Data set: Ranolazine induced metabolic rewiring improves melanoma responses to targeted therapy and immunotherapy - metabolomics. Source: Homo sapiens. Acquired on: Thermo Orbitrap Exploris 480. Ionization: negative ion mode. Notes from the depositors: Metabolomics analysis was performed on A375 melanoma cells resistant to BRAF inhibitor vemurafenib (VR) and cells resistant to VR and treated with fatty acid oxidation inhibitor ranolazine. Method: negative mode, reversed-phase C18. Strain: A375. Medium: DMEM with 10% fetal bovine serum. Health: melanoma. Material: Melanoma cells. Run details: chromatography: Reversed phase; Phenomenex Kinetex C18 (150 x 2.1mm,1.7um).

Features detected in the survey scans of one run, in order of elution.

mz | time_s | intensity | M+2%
302.969 | 64 | 1.3e5 | -
113.036 | 65 | 1.4e5 | -
227.401 | 65 | 7.5e4 | -
99.009 | 65 | 6.9e4 | -
98.025 | 65 | 2.4e5 | -
65.015 | 65 | 8.6e4 | -
436.928 | 65 | 5.4e4 | -
142.020 | 66 | 3.8e5 | -
84.991 | 66 | 3.4e5 | -
102.957 | 66 | 1.9e5 | -
111.020 | 67 | 7.8e4 | -
74.025 | 67 | 2.8e5 | -
95.025 | 67 | 1.3e5 | -
107.025 | 67 | 5.4e4 | -
227.399 | 68 | 7.3e4 | -
316.979 | 68 | 6.5e4 | -
99.020 | 68 | 1.4e5 | -
98.025 | 69 | 2.6e5 | -
99.009 | 69 | 6.4e4 | -
75.009 | 69 | 4.0e5 | -
68.014 | 69 | 3.6e5 | -
74.025 | 69 | 2.9e5 | -
92.025 | 69 | 1.0e5 | -
82.030 | 69 | 7.2e4 | -
142.020 | 70 | 3.0e5 | -
98.025 | 70 | 2.9e5 | -
136.052 | 70 | 6.2e4 | -
125.036 | 70 | 5.6e4 | -
246.075 | 70 | 1.3e5 | -
69.009 | 71 | 1.2e5 | -
303.961 | 71 | 6.2e4 | -
97.041 | 72 | 1.9e5 | -
113.036 | 72 | 1.4e5 | -
217.003 | 73 | 1.7e5 | -
177.968 | 73 | 1.4e5 | -
86.025 | 74 | 2.2e5 | -
115.040 | 74 | 1.9e5 | -
99.020 | 76 | 1.3e5 | -
116.929 | 77 | 6.5e5 | -
115.051 | 77 | 2.9e5 | -
145.963 | 77 | 2.1e5 | -
147.045 | 77 | 6.5e4 | -
84.991 | 77 | 2.8e5 | -
74.025 | 77 | 3.0e5 | -
72.009 | 77 | 1.4e5 | -
121.030 | 78 | 2.4e5 | -
89.024 | 78 | 5.5e5 | -
115.040 | 78 | 2.0e5 | -
232.059 | 78 | 1.8e5 | -
103.015 | 78 | 9.1e4 | -
75.009 | 80 | 3.9e5 | -
74.025 | 80 | 2.7e5 | -
227.399 | 80 | 6.1e4 | -
89.024 | 80 | 5.3e5 | -
117.019 | 81 | 9.7e4 | -
115.051 | 82 | 3.0e5 | -
87.045 | 82 | 1.1e5 | -
194.906 | 82 | 1.9e5 | -
85.004 | 82 | 1.5e5 | -
75.009 | 82 | 4.2e5 | -
96.970 | 82 | 3.5e5 | -
74.025 | 82 | 3.0e5 | -
98.025 | 82 | 3.0e5 | -
113.036 | 82 | 1.5e5 | -
227.401 | 82 | 5.4e4 | -
121.030 | 83 | 2.2e5 | -
96.960 | 83 | 8.0e4 | -
194.906 | 84 | 2.2e5 | -
68.014 | 84 | 2.8e5 | -
85.004 | 85 | 1.1e5 | -
101.024 | 85 | 2.9e5 | -
99.020 | 86 | 1.3e5 | -
85.004 | 86 | 1.2e5 | -
116.035 | 86 | 8.7e4 | -
116.929 | 87 | 8.1e5 | -
89.024 | 87 | 5.5e5 | -
121.030 | 87 | 2.4e5 | -
68.014 | 87 | 2.6e5 | -
84.991 | 87 | 2.0e5 | -
157.123 | 88 | 7.1e5 | -
121.030 | 88 | 2.1e5 | -
68.014 | 89 | 2.4e5 | -
121.030 | 90 | 2.2e5 | -
116.929 | 90 | 7.7e5 | -
194.906 | 90 | 2.3e5 | -
68.014 | 92 | 2.6e5 | -
145.963 | 92 | 1.6e5 | -
84.991 | 92 | 1.6e5 | -
116.929 | 93 | 8.0e5 | -
177.968 | 93 | 1.9e5 | -
221.958 | 93 | 1.7e5 | -
115.051 | 93 | 2.8e5 | -
155.002 | 93 | 9.1e4 | -
121.030 | 93 | 2.3e5 | -
174.955 | 93 | 1.3e5 | -
235.974 | 93 | 5.5e5 | -
302.963 | 93 | 6.3e4 | -
236.971 | 94 | 3.0e5 | -
220.960 | 94 | 1.8e5 | -
127.040 | 94 | 7.3e4 | -
234.976 | 94 | 7.6e5 | -
194.906 | 94 | 1.8e5 | -
222.956 | 94 | 6.8e4 | -
113.036 | 94 | 1.4e5 | -
176.970 | 94 | 7.3e4 | -
89.024 | 94 | 5.2e5 | -
68.014 | 96 | 3.0e5 | -
121.030 | 96 | 2.2e5 | -
194.906 | 96 | 2.1e5 | -
84.991 | 96 | 1.6e5 | -
134.895 | 96 | 5.4e4 | -
146.966 | 97 | 8.7e4 | -
84.991 | 97 | 1.7e5 | -
72.993 | 98 | 9.1e4 | -
89.024 | 98 | 5.0e5 | -
75.009 | 98 | 3.8e5 | -
89.024 | 100 | 5.2e5 | -
103.004 | 101 | 7.2e4 | -
112.986 | 102 | 7.9e5 | -
89.024 | 103 | 4.7e5 | -
127.040 | 103 | 8.9e4 | -
121.030 | 103 | 2.3e5 | -
157.051 | 103 | 1.6e5 | -
132.923 | 103 | 6.5e4 | -
211.061 | 103 | 6.1e4 | -
89.024 | 104 | 5.4e5 | -
213.077 | 104 | 1.9e5 | -
171.066 | 104 | 6.9e4 | -
187.098 | 104 | 3.3e5 | -
245.103 | 104 | 3.0e5 | -
121.030 | 104 | 2.9e5 | -
95.025 | 104 | 1.2e5 | -
172.994 | 104 | 7.4e4 | -
167.035 | 104 | 7.2e4 | -
134.047 | 104 | 6.1e4 | -
215.092 | 105 | 5.5e5 | -
227.093 | 105 | 1.7e5 | -
202.108 | 105 | 1.4e5 | -
243.087 | 105 | 1.1e5 | -
187.010 | 105 | 1.5e5 | 16
91.030 | 105 | 7.3e4 | -
164.072 | 105 | 1.9e5 | -
186.114 | 105 | 8.5e4 | -
241.072 | 105 | 7.7e4 | -
168.003 | 105 | 5.3e4 | -
89.024 | 106 | 5.6e5 | -
229.108 | 106 | 4.4e5 | -
247.119 | 106 | 2.3e5 | -
109.041 | 106 | 1.9e5 | -
145.087 | 106 | 9.6e4 | -
178.027 | 106 | 6.4e4 | -
91.004 | 106 | 6.1e4 | -
273.098 | 106 | 4.2e5 | -
106.041 | 106 | 3.0e5 | -
236.093 | 106 | 2.5e5 | -
239.093 | 106 | 1.7e5 | -
201.026 | 106 | 1.6e5 | -
197.082 | 106 | 1.5e5 | -
225.065 | 106 | 9.8e4 | -
167.071 | 106 | 7.8e4 | -
165.019 | 106 | 7.7e4 | -
204.080 | 106 | 7.0e4 | -
137.024 | 106 | 6.6e4 | -
124.052 | 106 | 6.1e4 | -
110.036 | 106 | 5.4e4 | -
271.070 | 106 | 6.7e5 | -
257.103 | 106 | 5.8e5 | -
199.098 | 106 | 3.7e5 | -
259.119 | 106 | 3.4e5 | -
339.057 | 106 | 9.1e4 | -
293.052 | 106 | 8.8e4 | -
155.108 | 106 | 7.1e4 | -
299.114 | 106 | 1.4e5 | -
285.098 | 106 | 8.6e4 | -
243.171 | 106 | 6.4e4 | -
273.134 | 107 | 7.3e5 | -
201.113 | 107 | 4.3e5 | -
833.757 | 107 | 1.2e5 | -
283.083 | 107 | 9.5e4 | -
311.114 | 107 | 7.0e4 | -
233.103 | 107 | 5.8e4 | -
261.134 | 107 | 7.8e5 | -
897.892 | 107 | 2.5e5 | -
898.123 | 107 | 2.3e5 | -
897.970 | 107 | 1.9e5 | -
360.239 | 107 | 1.4e5 | -
897.815 | 107 | 1.4e5 | -
833.614 | 107 | 1.3e5 | -
972.885 | 107 | 1.1e5 | -
311.067 | 107 | 9.4e4 | -
157.087 | 107 | 7.9e5 | -
171.048 | 107 | 3.4e5 | -
182.010 | 107 | 2.5e5 | -
101.061 | 107 | 1.7e5 | -
207.012 | 107 | 1.1e5 | -
355.140 | 107 | 9.1e4 | -
399.166 | 107 | 9.0e4 | -
341.124 | 107 | 8.6e4 | -
193.051 | 107 | 8.4e4 | -
833.972 | 107 | 7.9e4 | -
153.092 | 107 | 7.8e4 | -
371.135 | 107 | 6.8e4 | -
200.129 | 107 | 5.6e4 | -
429.177 | 107 | 5.6e4 | -
353.049 | 107 | 6.6e5 | -
289.129 | 107 | 6.5e5 | -
168.989 | 107 | 4.7e5 | -
212.979 | 107 | 2.9e5 | -
371.059 | 107 | 2.6e5 | -
285.134 | 107 | 2.4e5 | -
231.124 | 107 | 2.1e5 | -
341.161 | 107 | 1.4e5 | -
355.176 | 107 | 1.2e5 | -
503.214 | 107 | 9.1e4 | -
369.156 | 107 | 9.1e4 | -
183.005 | 107 | 8.8e4 | -
325.129 | 107 | 7.9e4 | -
339.145 | 107 | 7.7e4 | -
158.939 | 107 | 6.8e4 | -
231.160 | 107 | 6.6e4 | -
415.161 | 107 | 6.2e4 | -
213.015 | 107 | 6.0e4 | -
251.969 | 108 | 4.3e5 | -
287.150 | 108 | 4.0e5 | -
213.113 | 108 | 3.3e5 | -
252.967 | 108 | 3.1e5 | -
217.108 | 108 | 2.9e5 | -
255.124 | 108 | 2.9e5 | -
333.092 | 108 | 2.5e5 | -
271.155 | 108 | 2.5e5 | -
313.166 | 108 | 1.9e5 | -
183.103 | 108 | 1.9e5 | -
159.103 | 108 | 1.8e5 | -
192.049 | 108 | 1.8e5 | -
931.820 | 108 | 1.7e5 | -
217.003 | 108 | 1.6e5 | -
273.171 | 108 | 1.5e5 | -
385.187 | 108 | 1.3e5 | -
228.913 | 108 | 1.3e5 | -
931.654 | 108 | 1.3e5 | -
202.987 | 108 | 1.1e5 | -
931.874 | 108 | 1.1e5 | -
399.203 | 108 | 8.6e4 | -
383.171 | 108 | 8.0e4 | -
342.088 | 108 | 6.4e4 | -
253.966 | 108 | 6.3e4 | -
443.192 | 108 | 6.2e4 | -
459.188 | 108 | 6.0e4 | -
457.208 | 108 | 5.6e4 | -
205.072 | 108 | 5.4e4 | -
243.124 | 108 | 6.4e5 | -
275.150 | 108 | 2.9e5 | -
269.103 | 108 | 2.4e5 | -
244.985 | 108 | 2.1e5 | -
882.565 | 108 | 1.7e5 | -
329.124 | 108 | 1.5e5 | -
114.020 | 108 | 1.1e5 | -
159.066 | 108 | 1.1e5 | -
311.150 | 108 | 9.8e4 | -
277.129 | 108 | 8.7e4 | -
327.181 | 108 | 8.3e4 | -
165.056 | 108 | 7.2e4 | -
281.139 | 108 | 7.0e4 | -
169.123 | 108 | 6.8e4 | -
443.229 | 108 | 6.7e4 | -
203.092 | 108 | 6.7e4 | -
141.056 | 108 | 6.3e4 | -
249.032 | 108 | 6.0e4 | -
397.187 | 108 | 5.4e4 | -
227.129 | 108 | 3.7e5 | -
243.160 | 108 | 2.5e5 | -
838.538 | 108 | 2.4e5 | -
127.040 | 108 | 1.9e5 | -
269.140 | 108 | 1.9e5 | -
143.071 | 108 | 1.6e5 | -
285.171 | 108 | 1.5e5 | -
239.129 | 108 | 1.4e5 | -
263.114 | 108 | 1.4e5 | -
347.135 | 108 | 1.4e5 | -
882.619 | 108 | 1.2e5 | -
369.192 | 108 | 7.4e4 | -
427.198 | 108 | 6.3e4 | -
413.218 | 108 | 5.6e4 | -
173.118 | 108 | 4.9e5 | -
214.145 | 108 | 2.5e5 | -
240.914 | 108 | 2.2e5 | -
315.109 | 108 | 1.8e5 | -
242.911 | 108 | 1.3e5 | -
283.155 | 108 | 1.3e5 | -
236.096 | 108 | 1.0e5 | -
350.109 | 108 | 8.6e4 | -
287.186 | 108 | 7.9e4 | -
359.208 | 108 | 7.6e4 | -
531.245 | 108 | 7.2e4 | -
287.114 | 109 | 4.3e5 | -
417.213 | 109 | 2.9e5 | -
224.057 | 109 | 1.5e5 | -
193.090 | 109 | 1.5e5 | -
211.098 | 109 | 1.4e5 | -
231.087 | 109 | 1.4e5 | -
329.197 | 109 | 8.6e4 | -
218.986 | 109 | 7.5e4 | -
197.020 | 109 | 7.4e4 | -
183.139 | 109 | 6.3e4 | -
230.986 | 109 | 6.0e4 | -
333.119 | 109 | 1.4e5 | -
227.402 | 109 | 1.3e5 | -
497.168 | 109 | 1.2e5 | -
249.078 | 109 | 1.1e5 | -
168.103 | 109 | 1.1e5 | -
103.040 | 109 | 9.6e4 | -
323.090 | 109 | 9.1e4 | -
259.082 | 109 | 6.2e4 | -
373.223 | 109 | 6.0e4 | -
345.156 | 109 | 6.3e5 | -
201.077 | 109 | 6.0e5 | -
301.166 | 109 | 4.2e5 | -
245.139 | 109 | 4.1e5 | -
101.024 | 109 | 3.6e5 | -
149.061 | 109 | 3.3e5 | -
115.040 | 109 | 3.2e5 | -
411.188 | 109 | 1.9e5 | -
181.087 | 109 | 1.4e5 | -
71.014 | 109 | 1.4e5 | -
235.101 | 109 | 1.3e5 | -
312.973 | 109 | 1.3e5 | -
261.098 | 109 | 1.2e5 | -
247.082 | 109 | 1.1e5 | -
321.111 | 109 | 9.8e4 | -
241.057 | 109 | 8.5e4 | -
237.077 | 109 | 7.9e4 | -
228.132 | 109 | 6.9e4 | -
177.040 | 109 | 6.8e4 | -
237.117 | 109 | 5.9e4 | -
425.203 | 109 | 5.8e4 | -
151.040 | 109 | 5.8e4 | -
227.041 | 109 | 5.8e4 | -
115.077 | 110 | 5.5e5 | -
157.069 | 110 | 4.3e5 | -
487.650 | 110 | 2.3e5 | -
302.073 | 110 | 2.0e5 | -
255.088 | 110 | 1.7e5 | -
87.045 | 110 | 1.7e5 | -
267.124 | 110 | 1.5e5 | -
268.983 | 110 | 1.3e5 | -
131.035 | 110 | 8.7e4 | -
348.130 | 110 | 8.4e4 | -
297.171 | 110 | 7.1e4 | -
209.112 | 110 | 6.1e4 | -
353.032 | 110 | 5.6e4 | -
89.024 | 110 | 7.4e5 | -
229.145 | 110 | 6.4e5 | -
185.082 | 110 | 4.1e5 | -
375.166 | 110 | 4.0e5 | -
300.044 | 110 | 3.2e5 | -
363.061 | 110 | 2.0e5 | -
279.127 | 110 | 2.0e5 | -
367.032 | 110 | 1.9e5 | -
161.064 | 110 | 1.9e5 | -
500.658 | 110 | 1.6e5 | -
329.110 | 110 | 1.5e5 | -
392.156 | 110 | 1.4e5 | -
289.166 | 110 | 1.3e5 | -
221.085 | 110 | 1.2e5 | -
177.095 | 110 | 9.8e4 | -
197.118 | 110 | 9.0e4 | -
281.143 | 110 | 8.5e4 | -
285.098 | 110 | 8.3e4 | -
99.009 | 110 | 8.3e4 | -
390.185 | 110 | 8.1e4 | -
128.035 | 110 | 7.9e4 | -
339.003 | 110 | 7.3e4 | -
143.035 | 110 | 6.1e4 | -
349.151 | 110 | 6.1e4 | -
461.239 | 110 | 6.0e4 | -
183.066 | 110 | 5.8e4 | -
436.928 | 110 | 5.7e4 | -
187.134 | 110 | 6.2e5 | -
228.161 | 110 | 4.9e5 | -
93.001 | 110 | 3.1e5 | -
303.145 | 110 | 2.9e5 | -
298.943 | 110 | 2.6e5 | -
525.665 | 110 | 2.2e5 | -
377.022 | 110 | 2.0e5 | -
247.119 | 110 | 1.9e5 | -
365.137 | 110 | 1.5e5 | -
242.078 | 110 | 1.0e5 | -
74.991 | 110 | 8.3e4 | -
242.112 | 110 | 7.9e4 | -
311.113 | 110 | 7.8e4 | -
381.048 | 110 | 7.8e4 | -
379.153 | 110 | 7.0e4 | -
239.096 | 110 | 7.0e4 | -
222.067 | 110 | 6.4e4 | -
391.161 | 110 | 6.3e4 | -
207.051 | 110 | 6.3e4 | -
297.098 | 110 | 6.3e4 | -
397.154 | 110 | 5.5e4 | -
329.161 | 110 | 7.8e5 | -
87.009 | 110 | 3.8e5 | -
